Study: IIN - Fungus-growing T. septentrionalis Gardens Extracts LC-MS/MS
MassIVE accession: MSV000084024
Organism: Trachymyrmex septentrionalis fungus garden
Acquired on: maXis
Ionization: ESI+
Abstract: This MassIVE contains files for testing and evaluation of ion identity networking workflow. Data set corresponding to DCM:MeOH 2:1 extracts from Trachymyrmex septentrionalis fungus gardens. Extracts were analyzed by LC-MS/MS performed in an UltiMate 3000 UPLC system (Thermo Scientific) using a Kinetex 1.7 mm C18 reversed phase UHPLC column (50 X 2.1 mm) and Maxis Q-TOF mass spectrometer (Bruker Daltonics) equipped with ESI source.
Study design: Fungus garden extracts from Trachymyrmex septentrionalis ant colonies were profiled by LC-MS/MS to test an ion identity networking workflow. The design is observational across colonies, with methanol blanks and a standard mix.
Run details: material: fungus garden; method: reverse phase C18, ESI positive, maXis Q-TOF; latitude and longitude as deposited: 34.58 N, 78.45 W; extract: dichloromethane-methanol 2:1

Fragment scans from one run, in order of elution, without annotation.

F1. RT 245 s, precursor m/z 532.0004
116.0808 -> 17 / 133.0824 -> 100 / 137.0584 -> 22 / 152.0566 -> 27 / 154.0667 -> 23
163.0254 -> 10 / 168.1023 -> 21 / 176.9975 -> 15 / 177.1117 -> 19 / 219.1252 -> 23
277.0886 -> 17 / 285.0872 -> 11 / 304.7375 -> 11 / 305.1496 -> 10 / 329.9248 -> 11
330.8397 -> 13 / 337.9006 -> 11 / 339.0188 -> 20 / 341.9944 -> 7 / 378.9629 -> 17
397.2590 -> 13 / 399.1700 -> 13 / 405.9883 -> 10 / 406.9799 -> 14 / 411.1257 -> 9
481.2572 -> 13 / 492.0237 -> 12 / 529.3129 -> 10

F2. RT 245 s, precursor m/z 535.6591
107.0669 -> 9 / 117.0896 -> 12 / 124.0637 -> 19 / 131.0695 -> 12 / 133.0843 -> 100
134.0842 -> 14 / 146.1148 -> 15 / 159.9641 -> 15 / 174.0764 -> 9 / 177.1123 -> 49
225.0284 -> 12 / 234.8688 -> 7 / 245.1307 -> 10 / 304.7480 -> 14 / 309.0820 -> 8
309.1784 -> 7 / 315.1122 -> 7 / 327.2064 -> 9 / 328.6658 -> 11 / 329.1295 -> 8
353.1489 -> 6 / 362.2070 -> 7 / 399.1804 -> 9 / 415.2480 -> 8 / 436.9665 -> 10
439.0036 -> 10 / 450.8924 -> 7 / 516.3008 -> 8

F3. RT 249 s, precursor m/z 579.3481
115.9587 -> 16 / 122.0580 -> 16 / 133.0834 -> 100 / 164.1040 -> 5 / 177.1102 -> 12
178.1199 -> 11 / 224.9429 -> 8 / 226.1473 -> 11 / 240.9211 -> 13 / 243.1074 -> 14
249.0526 -> 20 / 268.0114 -> 19 / 291.0879 -> 11 / 295.0566 -> 8 / 320.7579 -> 7
337.0972 -> 8 / 411.1925 -> 15 / 419.0557 -> 8 / 438.1337 -> 9 / 453.1642 -> 14
485.7802 -> 9 / 496.8727 -> 7 / 497.8996 -> 10 / 511.3214 -> 8

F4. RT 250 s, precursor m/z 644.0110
138.9882 -> 15 / 168.9664 -> 11 / 171.9370 -> 13 / 191.9569 -> 13 / 208.9041 -> 13
254.9238 -> 14 / 284.1181 -> 10 / 314.2069 -> 13 / 323.9873 -> 9 / 333.9913 -> 11
346.8922 -> 10 / 380.0476 -> 11 / 397.9366 -> 9 / 436.0040 -> 10 / 455.9918 -> 18
460.0530 -> 10 / 479.9967 -> 13 / 518.0073 -> 27 / 520.0129 -> 12 / 539.9937 -> 12
540.0256 -> 10 / 582.0409 -> 14 / 602.0244 -> 92 / 603.0277 -> 27 / 630.9859 -> 17
637.9637 -> 12 / 640.9843 -> 11 / 644.0063 -> 100

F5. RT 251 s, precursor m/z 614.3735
131.0694 -> 9 / 133.0834 -> 100 / 157.0833 -> 19 / 177.1085 -> 28 / 178.1071 -> 12
190.1143 -> 13 / 221.1413 -> 9 / 243.1487 -> 25 / 265.1576 -> 9 / 287.2097 -> 14
295.1897 -> 13 / 297.8298 -> 14 / 317.1618 -> 25 / 391.1851 -> 9 / 440.8697 -> 17
441.2568 -> 9 / 452.3305 -> 13 / 487.0496 -> 9 / 488.4926 -> 15 / 493.9883 -> 9
511.1720 -> 13 / 514.9826 -> 10 / 536.8660 -> 11 / 554.1002 -> 9 / 559.3294 -> 9
570.3176 -> 11 / 602.3015 -> 20

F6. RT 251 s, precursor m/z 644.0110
117.0887 -> 11 / 124.0837 -> 9 / 131.0580 -> 10 / 133.0851 -> 16 / 177.1144 -> 23
188.1052 -> 12 / 254.9214 -> 11 / 261.1221 -> 10 / 283.2007 -> 9 / 299.9799 -> 15
367.2344 -> 9 / 373.9489 -> 9 / 382.8732 -> 10 / 393.2249 -> 12 / 394.9888 -> 12
432.9884 -> 10 / 438.8905 -> 9 / 440.9850 -> 11 / 518.0237 -> 9 / 522.0048 -> 10
539.9993 -> 24 / 582.0153 -> 16 / 602.0135 -> 100 / 603.0349 -> 14 / 604.0178 -> 9
619.9527 -> 12 / 639.9344 -> 10 / 644.0093 -> 65

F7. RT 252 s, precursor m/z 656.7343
100.9424 -> 16 / 102.0700 -> 19 / 105.0529 -> 14 / 133.0838 -> 100 / 134.0842 -> 18
136.0798 -> 25 / 155.1058 -> 21 / 177.1082 -> 87 / 199.1215 -> 20 / 206.8841 -> 15
221.1418 -> 43 / 238.1581 -> 21 / 243.1172 -> 20 / 244.1242 -> 15 / 254.1519 -> 18
263.1503 -> 16 / 265.1555 -> 16 / 283.1744 -> 17 / 289.1622 -> 20 / 290.9890 -> 16
304.9548 -> 17 / 327.1859 -> 14 / 393.2161 -> 14 / 441.4370 -> 16 / 503.3106 -> 15
575.1176 -> 15 / 652.7234 -> 15 / 654.4401 -> 19

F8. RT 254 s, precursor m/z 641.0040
102.0635 -> 9 / 133.0825 -> 10 / 177.1125 -> 6 / 210.1140 -> 11 / 219.1166 -> 6
294.8895 -> 5 / 309.1961 -> 8 / 320.9984 -> 10 / 322.0059 -> 7 / 371.9697 -> 9
372.9691 -> 6 / 393.9725 -> 7 / 477.0618 -> 8 / 477.9802 -> 5 / 498.0067 -> 6
519.9395 -> 6 / 519.9987 -> 8 / 540.0128 -> 6 / 543.0423 -> 5 / 550.8844 -> 6
582.0408 -> 6 / 593.9745 -> 6 / 602.0238 -> 100 / 603.0302 -> 15 / 619.9525 -> 6
622.0381 -> 6 / 626.3473 -> 6 / 641.0052 -> 17

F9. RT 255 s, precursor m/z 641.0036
133.0846 -> 8 / 159.1001 -> 5 / 167.0016 -> 7 / 175.0969 -> 7 / 177.1092 -> 10
187.0914 -> 9 / 199.1210 -> 7 / 221.1392 -> 10 / 250.9819 -> 9 / 289.0500 -> 5
360.7889 -> 6 / 365.1498 -> 6 / 384.7727 -> 7 / 394.9551 -> 5 / 408.0416 -> 6
437.2300 -> 6 / 455.9811 -> 6 / 491.0096 -> 6 / 498.2387 -> 6 / 518.0012 -> 6
560.1856 -> 7 / 571.2361 -> 6 / 582.0287 -> 7 / 593.4580 -> 5 / 601.9733 -> 7
602.0281 -> 100 / 603.0236 -> 15 / 641.0035 -> 8

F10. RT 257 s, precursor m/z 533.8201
99.9827 -> 12 / 102.0688 -> 14 / 113.0731 -> 13 / 115.0597 -> 12 / 118.0943 -> 13
124.0802 -> 17 / 133.0834 -> 100 / 135.1003 -> 20 / 139.0492 -> 20 / 151.9932 -> 13
157.0812 -> 13 / 159.0943 -> 15 / 166.0901 -> 13 / 177.1101 -> 44 / 179.0257 -> 16
198.8510 -> 13 / 243.9079 -> 13 / 271.9844 -> 13 / 278.0811 -> 12 / 290.1082 -> 21
291.0235 -> 14 / 303.1402 -> 13 / 353.2116 -> 16 / 363.0065 -> 11 / 375.1862 -> 12
394.9930 -> 12 / 419.2208 -> 13 / 508.2702 -> 12

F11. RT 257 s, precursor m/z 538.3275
111.0711 -> 10 / 114.0006 -> 18 / 124.0812 -> 16 / 133.0832 -> 100 / 134.0854 -> 11
139.0569 -> 17 / 146.0926 -> 24 / 157.0813 -> 13 / 166.0860 -> 17 / 177.1117 -> 93
178.1156 -> 32 / 186.1296 -> 17 / 196.0883 -> 17 / 221.1346 -> 12 / 246.8670 -> 14
261.1212 -> 14 / 284.1727 -> 13 / 303.1292 -> 15 / 323.2090 -> 22 / 349.1760 -> 17
352.9581 -> 10 / 410.2057 -> 18 / 433.1630 -> 17 / 437.2102 -> 12 / 463.0439 -> 11
479.3723 -> 10 / 515.7659 -> 18 / 536.4055 -> 11

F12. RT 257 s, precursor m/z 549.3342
124.0808 -> 12 / 133.0832 -> 100 / 139.0721 -> 10 / 144.0794 -> 11 / 146.0936 -> 23
175.0935 -> 9 / 177.1190 -> 17 / 186.9239 -> 11 / 223.1477 -> 12 / 228.1288 -> 10
233.0748 -> 10 / 240.0879 -> 7 / 245.8773 -> 10 / 261.1265 -> 9 / 304.8312 -> 7
320.7593 -> 7 / 332.1720 -> 10 / 337.0924 -> 9 / 350.1834 -> 8 / 385.0575 -> 11
398.8891 -> 7 / 409.1436 -> 10 / 419.9955 -> 8 / 425.0363 -> 7 / 435.2369 -> 7
481.2769 -> 8 / 482.2672 -> 13 / 505.2988 -> 16

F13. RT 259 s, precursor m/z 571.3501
115.0777 -> 11 / 117.0904 -> 9 / 124.0691 -> 13 / 130.0475 -> 14 / 131.0789 -> 12
133.0849 -> 100 / 133.1280 -> 8 / 152.1162 -> 12 / 155.0975 -> 9 / 161.0564 -> 11
166.0902 -> 13 / 177.0916 -> 8 / 177.1117 -> 44 / 195.1255 -> 12 / 199.1242 -> 11
219.1301 -> 12 / 221.1444 -> 12 / 254.1394 -> 10 / 307.1759 -> 9 / 313.0395 -> 11
347.1719 -> 9 / 364.9100 -> 9 / 393.2133 -> 19 / 394.7231 -> 8 / 454.1943 -> 11
516.0197 -> 12 / 556.3058 -> 10 / 557.2978 -> 10

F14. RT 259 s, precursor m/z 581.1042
102.0676 -> 9 / 113.0574 -> 8 / 117.1027 -> 11 / 124.0841 -> 16 / 131.0365 -> 10
133.0845 -> 100 / 135.1044 -> 8 / 144.0740 -> 11 / 155.1023 -> 11 / 166.0858 -> 8
174.0706 -> 18 / 177.1111 -> 31 / 188.0939 -> 11 / 201.1091 -> 8 / 221.1485 -> 20
237.0694 -> 7 / 285.7985 -> 11 / 305.1542 -> 7 / 367.0739 -> 8 / 383.7396 -> 8
393.2103 -> 8 / 397.2200 -> 8 / 441.2999 -> 8 / 481.2811 -> 7 / 484.0319 -> 7
490.0089 -> 8 / 534.2880 -> 8 / 569.3238 -> 9

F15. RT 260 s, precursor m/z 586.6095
117.0882 -> 8 / 128.0089 -> 13 / 133.0845 -> 100 / 135.0319 -> 9 / 142.0839 -> 9
175.0919 -> 7 / 177.1105 -> 30 / 179.1106 -> 8 / 199.0895 -> 8 / 199.1179 -> 12
220.9310 -> 8 / 221.1349 -> 10 / 232.1263 -> 10 / 247.0917 -> 9 / 254.1399 -> 10
283.1739 -> 8 / 305.1490 -> 17 / 311.0315 -> 9 / 351.1483 -> 12 / 353.2192 -> 10
415.2412 -> 10 / 421.2292 -> 8 / 481.2546 -> 11 / 492.5247 -> 12 / 493.9906 -> 9
506.8274 -> 8 / 525.2679 -> 17 / 558.0108 -> 38

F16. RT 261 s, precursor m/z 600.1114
102.0494 -> 11 / 102.0651 -> 35 / 107.1251 -> 12 / 112.8622 -> 11 / 113.0577 -> 19
118.0937 -> 11 / 122.0618 -> 10 / 124.0836 -> 12 / 133.0850 -> 100 / 134.0889 -> 11
144.0821 -> 35 / 146.0886 -> 23 / 155.0942 -> 10 / 160.1062 -> 9 / 166.0882 -> 11
175.0947 -> 27 / 177.1079 -> 37 / 188.1059 -> 10 / 240.1249 -> 11 / 276.1569 -> 10
277.0952 -> 12 / 314.1653 -> 11 / 327.9964 -> 11 / 349.1859 -> 10 / 361.6765 -> 12
437.2285 -> 11 / 551.2925 -> 11 / 597.0755 -> 11

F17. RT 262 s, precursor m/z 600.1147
124.0802 -> 29 / 130.0857 -> 10 / 131.0509 -> 12 / 131.0703 -> 20 / 133.0857 -> 76
134.0869 -> 15 / 146.0936 -> 11 / 168.0956 -> 13 / 175.0917 -> 14 / 177.1104 -> 100
188.1028 -> 11 / 210.1100 -> 11 / 221.1373 -> 24 / 229.1378 -> 10 / 233.0654 -> 9
236.0650 -> 15 / 239.1454 -> 15 / 249.1183 -> 11 / 265.1607 -> 21 / 265.9586 -> 10
281.1040 -> 11 / 283.1670 -> 13 / 309.1918 -> 12 / 476.8685 -> 11 / 538.0383 -> 10
540.0143 -> 12 / 552.3153 -> 10 / 558.0110 -> 11

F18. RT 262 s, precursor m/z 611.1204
117.0865 -> 9 / 124.0794 -> 7 / 133.0839 -> 100 / 133.1062 -> 9 / 142.0932 -> 8
144.0724 -> 19 / 155.1010 -> 11 / 166.0883 -> 15 / 175.0904 -> 11 / 177.1096 -> 42
178.1103 -> 10 / 180.1034 -> 8 / 188.0990 -> 7 / 204.0701 -> 6 / 219.1264 -> 7
235.0029 -> 7 / 265.1618 -> 11 / 276.1564 -> 6 / 309.1847 -> 7 / 371.2341 -> 10
393.2040 -> 7 / 437.2469 -> 8 / 439.2455 -> 8 / 469.2385 -> 8 / 481.2574 -> 8
510.8739 -> 7 / 569.3050 -> 7 / 601.8328 -> 9

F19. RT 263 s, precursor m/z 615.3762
102.0645 -> 16 / 124.0758 -> 17 / 133.0850 -> 100 / 134.0820 -> 15 / 139.0716 -> 13
144.0737 -> 27 / 152.0546 -> 17 / 155.0967 -> 24 / 157.0800 -> 17 / 163.8858 -> 13
166.0919 -> 15 / 175.1131 -> 16 / 177.1105 -> 72 / 179.0253 -> 21 / 201.0412 -> 16
232.1306 -> 25 / 248.8695 -> 13 / 280.1461 -> 20 / 287.1505 -> 16 / 353.2140 -> 14
398.9805 -> 13 / 437.2395 -> 16 / 445.1530 -> 14 / 466.6960 -> 13 / 472.2644 -> 14
481.2533 -> 21 / 529.3055 -> 13 / 613.3350 -> 13

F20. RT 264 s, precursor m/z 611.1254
130.0463 -> 21 / 131.0605 -> 14 / 133.0834 -> 100 / 134.0880 -> 12 / 159.0298 -> 10
168.1114 -> 19 / 177.1060 -> 24 / 221.1249 -> 15 / 263.1587 -> 17 / 309.1959 -> 15
349.1939 -> 16 / 350.1878 -> 16 / 354.0699 -> 16 / 391.1937 -> 9 / 397.2161 -> 10
402.8831 -> 30 / 423.0076 -> 17 / 425.1220 -> 17 / 436.9749 -> 16 / 449.2272 -> 12
463.2544 -> 9 / 486.9291 -> 14 / 537.2745 -> 13 / 550.9447 -> 13 / 563.1308 -> 10
583.2716 -> 10 / 592.3485 -> 8 / 609.3140 -> 13

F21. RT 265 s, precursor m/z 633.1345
102.0720 -> 18 / 114.0628 -> 19 / 115.0758 -> 24 / 124.0790 -> 37 / 131.0608 -> 23
133.0866 -> 80 / 135.0921 -> 16 / 164.9994 -> 13 / 166.0895 -> 19 / 175.0923 -> 17
177.1115 -> 100 / 178.1143 -> 34 / 188.0984 -> 14 / 194.8827 -> 13 / 199.1243 -> 12
221.1316 -> 41 / 258.0777 -> 17 / 265.1660 -> 19 / 267.1782 -> 15 / 469.2769 -> 19
470.5434 -> 14 / 504.2800 -> 16 / 529.8087 -> 16 / 559.2896 -> 12 / 586.0161 -> 14
615.3861 -> 17 / 616.3865 -> 12 / 623.8876 -> 13

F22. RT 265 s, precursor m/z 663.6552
131.0694 -> 6 / 133.0847 -> 23 / 144.0780 -> 5 / 155.0990 -> 3 / 161.0620 -> 3
166.0902 -> 5 / 177.1090 -> 22 / 221.1386 -> 3 / 540.0059 -> 4 / 622.0320 -> 100

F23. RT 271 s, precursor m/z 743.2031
102.0607 -> 19 / 109.0780 -> 10 / 111.0697 -> 9 / 115.0710 -> 10 / 133.0845 -> 100
133.1393 -> 11 / 134.0879 -> 8 / 146.0907 -> 12 / 155.0930 -> 32 / 170.0214 -> 8
175.0910 -> 9 / 177.1082 -> 79 / 207.0882 -> 8 / 212.0781 -> 12 / 214.0535 -> 9
221.1382 -> 55 / 232.1258 -> 8 / 254.1490 -> 10 / 283.1799 -> 11 / 300.1916 -> 9
309.1884 -> 8 / 372.7036 -> 11 / 391.1769 -> 8 / 597.5074 -> 11 / 669.1278 -> 8
701.3481 -> 9 / 705.9864 -> 9 / 741.6786 -> 11

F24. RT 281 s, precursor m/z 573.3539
102.0638 -> 16 / 115.0722 -> 16 / 133.0850 -> 100 / 155.0981 -> 15 / 160.0232 -> 12
166.0816 -> 16 / 177.1142 -> 32 / 190.1177 -> 16 / 205.0116 -> 11 / 215.0591 -> 10
219.1134 -> 29 / 249.1209 -> 19 / 251.0896 -> 25 / 259.9626 -> 10 / 264.1479 -> 10
277.0855 -> 18 / 302.7577 -> 10 / 326.1988 -> 11 / 331.1758 -> 14 / 375.2105 -> 18
403.2181 -> 12 / 409.5028 -> 14 / 415.1517 -> 11 / 426.8428 -> 11 / 437.9774 -> 12
465.2706 -> 12 / 518.2127 -> 15 / 524.2916 -> 15

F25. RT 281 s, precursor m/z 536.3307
116.0681 -> 22 / 130.0416 -> 19 / 133.0882 -> 100 / 134.0634 -> 16 / 134.0856 -> 17
137.0610 -> 23 / 146.0864 -> 40 / 160.9918 -> 18 / 175.0906 -> 26 / 177.1085 -> 78
182.0630 -> 18 / 188.1047 -> 38 / 196.0820 -> 22 / 233.0657 -> 22 / 240.1153 -> 29
250.8088 -> 24 / 263.1295 -> 17 / 265.1646 -> 26 / 340.0200 -> 15 / 342.8857 -> 17
356.4344 -> 23 / 393.2036 -> 19 / 393.8589 -> 19 / 425.2135 -> 20 / 453.2312 -> 18
474.0789 -> 18 / 479.2453 -> 17 / 526.2859 -> 16

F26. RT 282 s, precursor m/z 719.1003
102.0629 -> 8 / 113.0614 -> 6 / 115.0720 -> 11 / 117.0898 -> 7 / 124.0803 -> 13
131.0713 -> 7 / 133.0815 -> 100 / 146.0921 -> 27 / 159.1005 -> 11 / 166.0891 -> 15
168.1039 -> 8 / 175.0911 -> 9 / 177.1084 -> 58 / 195.1202 -> 7 / 209.1059 -> 6
221.1254 -> 12 / 243.1506 -> 14 / 269.9320 -> 7 / 271.1221 -> 7 / 298.1686 -> 7
314.1526 -> 11 / 409.8383 -> 7 / 437.2307 -> 16 / 439.1898 -> 6 / 459.2750 -> 9
527.3012 -> 6 / 538.7874 -> 7 / 640.9977 -> 6

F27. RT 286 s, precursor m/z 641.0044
133.0777 -> 21 / 157.0873 -> 12 / 177.1109 -> 8 / 251.1195 -> 9 / 257.1484 -> 9
265.1611 -> 10 / 276.1539 -> 13 / 290.8730 -> 16 / 337.1059 -> 9 / 342.1675 -> 14
353.9545 -> 8 / 355.1587 -> 9 / 374.1227 -> 11 / 404.8239 -> 10 / 406.9974 -> 8
486.9025 -> 10 / 486.9900 -> 12 / 519.1546 -> 11 / 540.0306 -> 9 / 547.0178 -> 11
554.3203 -> 9 / 583.0134 -> 10 / 583.0739 -> 8 / 600.4958 -> 10 / 602.0203 -> 100
603.0149 -> 17 / 622.0204 -> 11 / 641.0029 -> 37

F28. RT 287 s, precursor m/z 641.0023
117.0954 -> 13 / 131.0698 -> 9 / 133.0818 -> 24 / 177.1106 -> 12 / 196.9095 -> 7
221.1375 -> 9 / 232.1256 -> 14 / 239.1400 -> 7 / 267.1747 -> 12 / 299.9861 -> 12
309.8913 -> 8 / 323.2184 -> 10 / 428.3071 -> 8 / 434.9766 -> 8 / 511.1674 -> 7
518.0035 -> 7 / 530.0967 -> 8 / 539.9958 -> 12 / 541.7247 -> 7 / 541.9847 -> 8
582.0127 -> 9 / 599.9651 -> 7 / 602.0214 -> 100 / 602.8325 -> 10 / 603.0288 -> 27
612.9742 -> 8 / 625.8578 -> 12 / 640.9962 -> 19

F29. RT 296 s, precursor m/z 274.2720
102.0383 -> 3 / 102.0896 -> 3 / 106.0647 -> 2 / 106.0820 -> 5 / 107.0871 -> 2
140.9122 -> 2 / 154.9420 -> 1 / 173.1136 -> 1 / 194.9329 -> 1 / 208.0598 -> 1
212.2293 -> 4 / 227.1414 -> 2 / 230.2490 -> 4 / 231.2512 -> 2 / 256.0859 -> 2
256.2575 -> 15 / 257.2006 -> 1 / 257.2496 -> 2 / 274.2704 -> 100

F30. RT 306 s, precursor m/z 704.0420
174.1639 -> 9 / 178.0284 -> 15 / 204.9625 -> 11 / 241.1013 -> 9 / 265.1046 -> 13
266.1572 -> 10 / 285.0817 -> 12 / 319.0074 -> 15 / 347.9540 -> 14 / 349.1840 -> 12
359.1257 -> 17 / 367.1395 -> 10 / 374.8421 -> 10 / 381.0905 -> 10 / 390.1815 -> 11
411.0493 -> 12 / 420.8095 -> 10 / 422.2207 -> 15 / 427.1070 -> 10 / 482.9863 -> 10
564.9905 -> 10 / 582.0045 -> 10 / 601.0269 -> 15 / 602.0229 -> 9 / 643.9571 -> 10
644.0081 -> 100 / 666.2524 -> 15 / 677.9720 -> 9

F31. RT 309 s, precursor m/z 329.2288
147.1147 -> 19 / 149.0606 -> 14 / 161.0925 -> 7 / 177.0913 -> 9 / 189.0619 -> 9
202.0926 -> 10 / 203.0676 -> 5 / 207.0697 -> 8 / 215.0948 -> 9 / 219.0907 -> 6
219.1716 -> 7 / 221.1096 -> 8 / 227.0940 -> 11 / 261.1441 -> 6 / 274.1450 -> 10
298.1592 -> 7 / 329.2257 -> 100

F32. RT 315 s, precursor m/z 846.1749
190.9093 -> 3 / 225.1415 -> 10 / 294.1369 -> 3 / 351.9709 -> 5 / 566.9518 -> 3
644.0118 -> 100 / 644.1423 -> 3 / 645.0286 -> 13 / 808.1090 -> 4

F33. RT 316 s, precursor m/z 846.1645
169.0249 -> 4 / 225.1178 -> 4 / 225.1433 -> 25 / 226.1230 -> 4 / 342.2296 -> 5
359.1346 -> 4 / 415.0201 -> 5 / 450.1685 -> 4 / 492.0442 -> 4 / 596.8075 -> 4
621.9914 -> 4 / 644.0081 -> 100 / 645.0116 -> 20 / 671.1010 -> 4 / 700.8923 -> 4
705.9181 -> 5 / 713.6675 -> 3

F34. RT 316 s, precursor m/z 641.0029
139.0010 -> 18 / 143.0816 -> 12 / 185.9481 -> 15 / 230.9983 -> 16 / 263.0964 -> 17
279.9129 -> 12 / 290.9739 -> 10 / 315.0104 -> 9 / 329.9971 -> 16 / 375.1009 -> 11
382.7751 -> 8 / 442.8484 -> 12 / 445.8298 -> 15 / 455.0894 -> 15 / 455.9630 -> 16
498.9471 -> 11 / 526.5957 -> 9 / 529.0064 -> 9 / 532.4021 -> 15 / 559.0329 -> 12
602.0253 -> 100 / 603.0254 -> 15 / 603.0695 -> 16 / 622.0320 -> 10 / 622.9711 -> 15
639.2760 -> 11 / 639.3688 -> 10 / 641.0040 -> 33

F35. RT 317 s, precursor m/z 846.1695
147.0372 -> 11 / 154.8824 -> 9 / 200.8968 -> 6 / 225.1426 -> 23 / 227.8697 -> 7
261.1165 -> 4 / 274.9781 -> 7 / 313.0824 -> 8 / 320.8162 -> 12 / 413.0188 -> 9
433.0293 -> 8 / 440.8068 -> 7 / 466.9096 -> 6 / 506.0859 -> 8 / 561.1412 -> 10
565.0831 -> 5 / 582.8860 -> 6 / 644.0167 -> 100 / 644.5964 -> 4 / 645.0068 -> 18
646.0084 -> 12 / 667.0106 -> 8 / 674.9790 -> 9 / 677.0968 -> 10 / 677.9874 -> 8
726.0860 -> 7 / 783.3428 -> 7 / 810.0924 -> 5

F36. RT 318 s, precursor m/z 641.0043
143.0659 -> 10 / 144.0791 -> 9 / 265.1327 -> 9 / 267.1385 -> 7 / 268.9935 -> 7
295.1885 -> 8 / 343.0879 -> 6 / 394.8328 -> 5 / 427.2268 -> 11 / 444.1712 -> 5
464.7096 -> 7 / 474.5397 -> 4 / 518.0035 -> 5 / 520.0104 -> 5 / 521.9902 -> 5
523.9988 -> 8 / 533.2839 -> 10 / 540.0114 -> 9 / 553.3192 -> 6 / 562.0085 -> 4
562.9765 -> 5 / 567.0790 -> 4 / 582.0490 -> 5 / 588.0383 -> 5 / 602.0263 -> 100
603.0276 -> 16 / 624.0370 -> 6 / 641.0134 -> 15

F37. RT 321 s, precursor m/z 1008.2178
118.9837 -> 12 / 158.9700 -> 12 / 262.7904 -> 10 / 323.0378 -> 12 / 340.7159 -> 7
348.7672 -> 7 / 385.2679 -> 10 / 387.1892 -> 10 / 413.2617 -> 6 / 421.1392 -> 9
504.9196 -> 8 / 537.7847 -> 5 / 622.0290 -> 100 / 622.0727 -> 28 / 622.3498 -> 13
623.0306 -> 16 / 624.0353 -> 7 / 643.6007 -> 5 / 662.9376 -> 6 / 687.0591 -> 5
690.9120 -> 8 / 694.7520 -> 7 / 716.9782 -> 6 / 826.7277 -> 7 / 834.7815 -> 10
843.1301 -> 10 / 945.6697 -> 8 / 962.7269 -> 7

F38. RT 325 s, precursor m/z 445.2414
111.0411 -> 42 / 112.0442 -> 14 / 113.0560 -> 7 / 129.0418 -> 17 / 133.9732 -> 17
147.0807 -> 13 / 151.0712 -> 11 / 155.0658 -> 100 / 155.0876 -> 25 / 156.0684 -> 14
173.0780 -> 39 / 175.1257 -> 10 / 217.0736 -> 10 / 217.1006 -> 36 / 225.0184 -> 16
229.1511 -> 14 / 255.1456 -> 9 / 255.1767 -> 16 / 288.8047 -> 9 / 311.1489 -> 9
324.2616 -> 10 / 341.2389 -> 7 / 345.1548 -> 11 / 346.1558 -> 15 / 361.2638 -> 14
397.0102 -> 8 / 398.2364 -> 11 / 445.2467 -> 19

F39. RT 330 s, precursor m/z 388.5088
97.0314 -> 76 / 121.0659 -> 100 / 151.0732 -> 62 / 165.0869 -> 66 / 171.1141 -> 68
177.0021 -> 60 / 181.0087 -> 27 / 189.0874 -> 64 / 192.0980 -> 54 / 221.1619 -> 63
231.0709 -> 41 / 239.1524 -> 40 / 258.1207 -> 55 / 327.2213 -> 70 / 331.2175 -> 47
346.0945 -> 35 / 361.2719 -> 65

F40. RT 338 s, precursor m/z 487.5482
119.0415 -> 19 / 126.9949 -> 13 / 149.0569 -> 21 / 160.9880 -> 40 / 179.0017 -> 17
197.0076 -> 22 / 207.0483 -> 16 / 214.9777 -> 18 / 215.0172 -> 26 / 227.9544 -> 11
267.0508 -> 48 / 269.0490 -> 12 / 285.0609 -> 44 / 293.0708 -> 11 / 300.1562 -> 19
311.0804 -> 17 / 313.0371 -> 11 / 350.0739 -> 12 / 376.0737 -> 14 / 383.1504 -> 11
387.2619 -> 10 / 394.9477 -> 13 / 407.0622 -> 11 / 433.0689 -> 100 / 434.0796 -> 25
434.1519 -> 19 / 447.0314 -> 12 / 451.3365 -> 16

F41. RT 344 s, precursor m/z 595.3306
99.9839 -> 8 / 107.0675 -> 6 / 138.9678 -> 7 / 142.0786 -> 4 / 176.9938 -> 6
181.1160 -> 6 / 219.1734 -> 6 / 275.1491 -> 5 / 280.0915 -> 6 / 316.0965 -> 4
317.1413 -> 71 / 318.1473 -> 14 / 323.1557 -> 13 / 335.1492 -> 100 / 335.2221 -> 10
335.3057 -> 5 / 336.1518 -> 12 / 353.1633 -> 64 / 354.1636 -> 9 / 393.1119 -> 4
401.0371 -> 5 / 401.2072 -> 5 / 405.1588 -> 4 / 540.2560 -> 5 / 543.1325 -> 6
543.2904 -> 4 / 593.3298 -> 5 / 595.3343 -> 28

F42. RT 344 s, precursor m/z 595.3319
202.0211 -> 7 / 209.1125 -> 4 / 220.1788 -> 7 / 239.0508 -> 9 / 247.0893 -> 6
251.7983 -> 10 / 273.1757 -> 7 / 281.1902 -> 4 / 288.1558 -> 6 / 302.1805 -> 6
317.1370 -> 52 / 318.1458 -> 8 / 323.2008 -> 5 / 335.1525 -> 100 / 336.1099 -> 4
336.1513 -> 15 / 337.1719 -> 6 / 353.0809 -> 5 / 353.1657 -> 55 / 366.9732 -> 7
393.1008 -> 6 / 457.0470 -> 5 / 512.2457 -> 7 / 532.9752 -> 4 / 539.2404 -> 6
539.2689 -> 5 / 554.1160 -> 4 / 595.3317 -> 11

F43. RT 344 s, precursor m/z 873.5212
206.9979 -> 11 / 265.0751 -> 14 / 279.0963 -> 9 / 317.1407 -> 32 / 321.0750 -> 12
335.1487 -> 50 / 335.2734 -> 9 / 336.1496 -> 20 / 353.1859 -> 12 / 433.0234 -> 7
449.7251 -> 7 / 455.2878 -> 10 / 469.3082 -> 10 / 537.2458 -> 9 / 539.2764 -> 14
540.2693 -> 9 / 549.4991 -> 8 / 574.1678 -> 8 / 595.3340 -> 100 / 596.3312 -> 31
596.5122 -> 8 / 597.3178 -> 25 / 642.5619 -> 7 / 690.9936 -> 7 / 750.9795 -> 9
755.2520 -> 7 / 797.3592 -> 9 / 816.3433 -> 10

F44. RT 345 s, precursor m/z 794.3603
123.0767 -> 9 / 155.0836 -> 8 / 162.0597 -> 11 / 200.1396 -> 8 / 209.1362 -> 11
275.1689 -> 9 / 292.2007 -> 18 / 293.2072 -> 13 / 316.1847 -> 9 / 352.2263 -> 17
554.2965 -> 7 / 602.0345 -> 9 / 614.2994 -> 10 / 624.0854 -> 8 / 635.0437 -> 8
639.9968 -> 16 / 672.2322 -> 10 / 674.3347 -> 8 / 691.9091 -> 10 / 700.9961 -> 12
709.0139 -> 8 / 709.9689 -> 11 / 711.9099 -> 10 / 729.9590 -> 13 / 734.3295 -> 36
735.3575 -> 7 / 736.3563 -> 11 / 794.3560 -> 100

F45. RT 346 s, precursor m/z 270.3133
118.0744 -> 2 / 145.0471 -> 2 / 156.1739 -> 2 / 158.1633 -> 2 / 158.1886 -> 26
159.1942 -> 4 / 188.0688 -> 1 / 195.0292 -> 3 / 195.1152 -> 2 / 200.0910 -> 3
214.1610 -> 2 / 234.2183 -> 2 / 251.0516 -> 1 / 254.2504 -> 1 / 259.7691 -> 1
270.3117 -> 100

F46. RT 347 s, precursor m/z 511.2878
143.0855 -> 5 / 166.1543 -> 3 / 211.1430 -> 4 / 214.9155 -> 6 / 216.9514 -> 5
281.7992 -> 4 / 285.1611 -> 4 / 314.2464 -> 3 / 333.1247 -> 10 / 341.2009 -> 2
350.0443 -> 6 / 351.1419 -> 8 / 364.2531 -> 5 / 372.7964 -> 4 / 399.1666 -> 5
405.8039 -> 2 / 411.2275 -> 4 / 429.0186 -> 3 / 460.2885 -> 2 / 465.2088 -> 4
470.1173 -> 2 / 494.3072 -> 2 / 511.2847 -> 100

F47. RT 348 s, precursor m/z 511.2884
135.0781 -> 9 / 195.9788 -> 8 / 201.0489 -> 13 / 211.0938 -> 4 / 238.1395 -> 8
298.1680 -> 11 / 309.0186 -> 9 / 317.0912 -> 3 / 319.1133 -> 9 / 326.1804 -> 4
371.7748 -> 8 / 388.9949 -> 6 / 424.9434 -> 9 / 431.0593 -> 9 / 457.0807 -> 6
471.0139 -> 7 / 495.0693 -> 12 / 511.2861 -> 100

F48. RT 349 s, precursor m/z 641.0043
177.1117 -> 12 / 184.0709 -> 17 / 190.9624 -> 8 / 236.9202 -> 11 / 267.0266 -> 9
310.0352 -> 14 / 310.9920 -> 16 / 339.1118 -> 11 / 357.1498 -> 12 / 364.7119 -> 14
393.0150 -> 9 / 396.1664 -> 10 / 413.2323 -> 8 / 417.1408 -> 12 / 456.8886 -> 10
484.2091 -> 9 / 523.2197 -> 8 / 557.0225 -> 11 / 562.0137 -> 13 / 581.2400 -> 12
581.4126 -> 11 / 582.0142 -> 11 / 591.3010 -> 8 / 599.1302 -> 10 / 601.9739 -> 10
602.0202 -> 100 / 604.0526 -> 9 / 640.9995 -> 11

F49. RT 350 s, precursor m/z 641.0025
175.1122 -> 15 / 211.1403 -> 8 / 266.1450 -> 9 / 288.9061 -> 7 / 296.1132 -> 14
346.2419 -> 12 / 383.2326 -> 9 / 411.0881 -> 10 / 414.9978 -> 10 / 457.0079 -> 11
462.9110 -> 10 / 513.1307 -> 10 / 518.0058 -> 7 / 518.9340 -> 7 / 542.9818 -> 9
543.1722 -> 8 / 563.1151 -> 8 / 593.1494 -> 11 / 599.9493 -> 8 / 600.9481 -> 11
602.0226 -> 100 / 603.9872 -> 8 / 604.0426 -> 11 / 623.2437 -> 9 / 638.1508 -> 8
639.2842 -> 18 / 639.3184 -> 11 / 641.0070 -> 16

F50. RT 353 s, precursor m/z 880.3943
111.0647 -> 10 / 176.8906 -> 11 / 318.2096 -> 11 / 362.9854 -> 10 / 378.2473 -> 31
378.9037 -> 15 / 380.2128 -> 12 / 384.3411 -> 10 / 407.1566 -> 10 / 520.2397 -> 18
533.0749 -> 14 / 535.0104 -> 13 / 550.4962 -> 10 / 565.3192 -> 10 / 569.7286 -> 10
570.1792 -> 12 / 580.2812 -> 17 / 595.9817 -> 19 / 644.0215 -> 10 / 673.3323 -> 14
691.0408 -> 16 / 713.0764 -> 11 / 760.3391 -> 10 / 791.0634 -> 13 / 820.3464 -> 27
821.3813 -> 11 / 843.0751 -> 10 / 880.4023 -> 100

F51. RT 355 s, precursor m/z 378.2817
100.0559 -> 4 / 100.0997 -> 11 / 107.0844 -> 5 / 135.0787 -> 100 / 136.0807 -> 25
152.0749 -> 6 / 171.0694 -> 6 / 178.0170 -> 8 / 180.8827 -> 7 / 181.0340 -> 6
210.0680 -> 6 / 229.1122 -> 9 / 252.0948 -> 8 / 268.9872 -> 6 / 275.2068 -> 4
289.9395 -> 4 / 290.9273 -> 4 / 295.1828 -> 7 / 296.1495 -> 6 / 299.0305 -> 7
316.2849 -> 5 / 329.9619 -> 6 / 331.9582 -> 5 / 376.3287 -> 10
